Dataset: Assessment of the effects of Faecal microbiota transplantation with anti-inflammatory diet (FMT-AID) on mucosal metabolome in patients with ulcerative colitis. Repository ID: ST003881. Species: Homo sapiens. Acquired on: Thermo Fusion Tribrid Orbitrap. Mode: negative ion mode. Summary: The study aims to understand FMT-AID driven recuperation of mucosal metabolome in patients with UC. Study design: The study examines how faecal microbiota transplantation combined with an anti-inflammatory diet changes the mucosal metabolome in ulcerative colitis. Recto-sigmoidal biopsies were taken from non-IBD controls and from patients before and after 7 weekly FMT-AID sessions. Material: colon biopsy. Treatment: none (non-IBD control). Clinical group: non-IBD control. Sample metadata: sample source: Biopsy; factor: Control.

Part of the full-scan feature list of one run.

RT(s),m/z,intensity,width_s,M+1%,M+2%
75,322.9887,1.1e4,7,-,-
75,403.9041,1.1e4,9,-,-
75,201.0419,7.9e3,12,-,-
77,208.9536,5.7e4,30,-,-
77,89.0225,5.1e4,7,-,-
77,200.0411,3.1e4,55,-,-
77,211.8940,2.8e4,21,-,-
77,377.0841,2.3e4,16,-,-
77,195.8057,2.3e4,18,-,-
77,453.1003,2.1e4,16,-,-
77,239.7605,2.1e4,30,-,-
77,169.8994,1.8e4,19,-,-
77,366.0576,1.3e4,16,-,-
77,171.8965,1.2e4,30,-,-
77,80.9666,1.1e4,39,-,-
79,105.0192,8.8e4,9,-,-
79,157.8628,4.7e4,35,-,-
79,197.8027,3.2e4,32,-,-
79,260.9252,1.7e4,28,-,-
81,214.8841,1.6e4,37,-,-
83,176.8367,1.3e4,21,-,-
83,218.8959,1.2e4,37,-,-
83,316.8540,8.1e3,11,-,-
84,274.8874,2.9e4,30,-,-
84,398.9980,2.1e4,18,-,-
84,208.8670,1.9e4,37,-,-
84,136.9176,1.7e4,32,-,-
84,403.7939,1.1e4,7,-,-
84,336.8785,1.1e4,14,-,-
84,341.7936,1.1e4,9,-,-
84,225.8287,8.5e3,12,-,-
84,198.8882,8.2e3,18,-,-
86,314.8964,3.9e4,16,-,-
86,216.8989,3.9e4,37,-,-
86,412.8825,3.5e4,12,-,-
86,231.8634,2.7e4,23,-,-
86,336.8875,2.5e4,20,34,-
86,439.0164,2.0e4,20,-,-
86,126.9049,1.8e4,41,-,-
86,181.9473,1.8e4,21,-,-
86,460.9981,1.3e4,16,-,-
86,282.9627,1.3e4,14,-,-
86,233.8604,1.2e4,18,-,-
86,161.9136,1.1e4,21,-,-
86,316.7074,1.0e4,25,-,-
86,434.8644,9.5e3,11,-,-
86,159.9391,9.4e3,21,-,-
86,383.8091,9.3e3,7,-,-
86,139.9801,8.3e3,11,-,-
86,260.7675,7.9e3,11,-,-
88,216.9191,6.7e4,34,-,-
88,306.0582,4.3e4,28,-,-
88,226.9277,1.7e4,25,-,-
88,278.8991,1.5e4,28,-,-
88,172.9857,1.1e4,12,-,-
90,164.9570,7.3e4,20,-,-
90,308.0727,1.6e4,21,-,-
90,278.8897,1.0e4,27,-,-
90,272.0179,1.0e4,7,-,-
91,208.9833,8.3e4,23,-,-
91,223.9181,5.5e4,30,-,-
91,148.9800,5.4e4,12,-,-
91,201.0381,4.5e4,7,-,-
91,233.9470,4.1e4,11,-,-
91,231.9677,2.8e4,7,-,-
91,239.9130,2.6e4,12,-,-
91,270.9539,2.1e4,25,-,-
91,404.0443,1.9e4,21,-,-
91,210.9507,1.8e4,32,-,-
91,225.9152,1.6e4,27,-,-
91,426.0356,1.2e4,21,-,-
91,214.8927,1.2e4,7,-,-
91,348.9710,7.9e3,9,-,-
93,218.9825,5.3e4,11,-,-
93,89.0262,4.3e4,12,-,-
93,208.9738,3.8e4,11,-,-
93,286.9707,2.0e4,21,-,-
93,328.0587,1.9e4,20,-,-
93,241.8922,1.7e4,21,-,-
93,613.1407,1.6e4,27,-,-
93,114.0195,1.4e4,389,-,-
93,231.9996,1.3e4,25,-,-
93,383.1147,8.8e3,14,-,-
93,96.9494,7.3e3,21,-,-
95,179.8420,1.8e4,35,-,-
95,300.0258,1.4e4,11,-,-
95,112.0403,7.7e3,30,-,-
97,248.0542,2.3e4,9,-,-
97,224.8270,2.1e4,37,-,-
97,222.8300,1.9e4,37,-,-
97,199.0013,1.7e4,83,-,-
97,327.0103,9.0e3,14,-,-
97,274.8779,7.7e3,18,-,-
97,129.9757,6.7e3,9,-,-
99,180.0666,3.4e4,12,-,-
99,238.0254,3.0e4,9,-,-
99,119.9469,2.6e4,36,-,-
99,91.0136,2.6e4,20,-,-
99,294.0292,1.9e4,25,-,-
99,200.9240,1.6e4,16,-,-
